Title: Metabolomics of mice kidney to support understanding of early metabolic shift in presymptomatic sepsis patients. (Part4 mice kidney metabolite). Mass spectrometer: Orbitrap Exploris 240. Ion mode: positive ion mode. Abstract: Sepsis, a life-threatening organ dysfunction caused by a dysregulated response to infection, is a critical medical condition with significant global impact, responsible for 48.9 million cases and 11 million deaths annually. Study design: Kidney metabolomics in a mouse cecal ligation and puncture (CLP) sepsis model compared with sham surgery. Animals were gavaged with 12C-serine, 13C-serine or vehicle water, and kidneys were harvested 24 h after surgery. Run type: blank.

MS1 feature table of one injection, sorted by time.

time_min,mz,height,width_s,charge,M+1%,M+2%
13.39,174.992,5.1e4,6,-,-,-
13.40,470.812,1.0e5,38,-,-,-
13.40,497.425,9.6e4,8,-,-,-
13.40,471.796,9.2e4,28,-,-,-
13.40,481.891,6.8e4,5,-,-,-
13.40,631.393,6.6e4,5,-,-,-
13.40,158.118,6.1e4,4,-,-,-
13.40,239.127,5.9e4,9,-,-,-
13.42,565.855,7.9e4,7,-,-,-
13.42,215.126,6.8e4,21,-,-,-
13.42,97.101,6.2e4,16,-,-,-
13.43,369.384,8.5e4,63,-,-,-
13.43,453.398,7.4e4,7,-,-,-
13.43,135.117,6.9e4,24,-,-,-
13.43,253.142,6.7e4,31,-,-,-
13.43,67.054,6.7e4,9,-,-,-
13.43,185.154,5.7e4,6,-,-,-
13.43,402.358,5.7e4,5,-,-,-
13.43,230.183,5.0e4,4,-,-,-
13.44,533.341,6.6e4,5,-,-,-
13.44,136.990,6.1e4,7,-,-,-
13.44,337.932,5.5e4,4,-,-,-
13.44,193.159,5.4e4,5,-,-,-
13.45,489.315,7.4e4,5,-,-,-
13.45,150.112,6.2e4,9,-,-,-
13.45,88.021,6.2e4,10,-,-,-
13.45,609.881,5.4e4,10,-,-,-
13.46,291.195,6.5e4,25,-,-,-
13.46,245.051,6.4e4,6,-,-,-
13.46,538.539,5.2e4,16,-,-,-
13.47,452.395,2.3e5,11,-,-,-
13.47,477.302,1.0e5,37,-,-,-
13.47,246.243,6.8e4,5,-,-,-
13.47,294.866,6.6e4,11,-,-,-
13.47,184.133,6.5e4,36,-,-,-
13.47,200.165,6.2e4,5,-,-,-
13.47,300.290,6.0e4,14,-,-,-
13.48,70.073,7.5e4,53,-,-,-
13.48,213.185,7.2e4,11,-,-,-
13.48,376.819,6.1e4,8,-,-,-
13.49,258.214,8.3e4,72,-,-,-
13.49,543.842,7.2e4,8,-,-,-
13.49,359.243,7.1e4,13,-,-,-
13.49,225.185,6.4e4,20,-,-,-
13.49,319.284,6.1e4,5,-,-,-
13.49,218.212,5.4e4,9,-,-,-
13.50,303.289,1.3e5,12,-,-,-
13.50,337.272,7.6e4,46,-,-,-
13.50,361.222,6.5e4,26,-,-,-
13.50,207.174,6.4e4,9,-,-,-
13.50,332.290,5.9e4,15,-,-,-
13.50,158.118,5.5e4,10,-,-,-
13.50,268.227,5.5e4,12,-,-,-
13.50,89.964,5.3e4,4,-,-,-
13.51,568.442,1.2e5,14,-,-,-
13.51,491.309,8.1e4,21,-,-,-
13.51,233.175,7.1e4,6,-,-,-
13.51,237.185,6.9e4,38,-,-,-
13.51,556.442,5.7e4,5,-,-,-
13.51,315.253,5.7e4,5,-,-,-
13.53,408.368,1.3e5,12,-,-,-
13.53,153.127,7.5e4,11,-,-,-
13.53,154.123,6.2e4,9,-,-,-
13.53,88.039,5.5e4,7,-,-,-
13.53,181.987,5.5e4,7,-,-,-
13.54,806.570,1.3e5,60,-,-,-
13.54,197.117,6.8e4,3,-,-,-
13.54,175.097,4.4e4,5,-,-,-
13.55,427.392,1.9e5,5,-,-,-
13.55,511.328,8.5e4,20,-,-,-
13.55,97.101,7.0e4,7,-,-,-
13.55,185.154,6.9e4,7,-,-,-
13.55,193.122,6.8e4,12,-,-,-
13.55,73.969,6.3e4,9,-,-,-
13.55,328.012,5.2e4,7,-,-,-
13.55,285.206,5.1e4,10,-,-,-
13.55,114.055,5.0e4,3,-,-,-
13.55,142.123,4.7e4,7,-,-,-
13.55,591.496,4.6e4,4,-,-,-
13.56,213.160,7.7e4,36,-,-,-
13.56,144.102,5.9e4,11,-,-,-
13.56,148.097,5.1e4,4,-,-,-
13.57,326.147,7.7e4,9,-,-,-
13.57,230.183,6.4e4,26,-,-,-
13.57,152.969,6.0e4,9,-,-,-
13.57,337.932,5.4e4,3,-,-,-
13.58,348.311,6.9e4,4,-,-,-
13.58,237.221,5.4e4,8,-,-,-
13.58,257.248,4.8e4,9,-,-,-
13.59,524.416,1.0e5,14,-,-,-
13.59,106.086,6.4e4,12,-,-,-
13.59,760.579,5.4e4,5,-,-,-
13.59,129.048,4.9e4,8,-,-,-
13.60,702.214,1.1e5,13,-,-,-
13.60,331.889,6.6e4,9,-,-,-
13.60,85.101,6.6e4,11,-,-,-
13.60,157.084,6.1e4,6,-,-,-
13.60,135.102,5.9e4,11,-,-,-
13.60,637.468,5.4e4,6,-,-,-
13.61,143.107,6.2e4,19,-,-,-
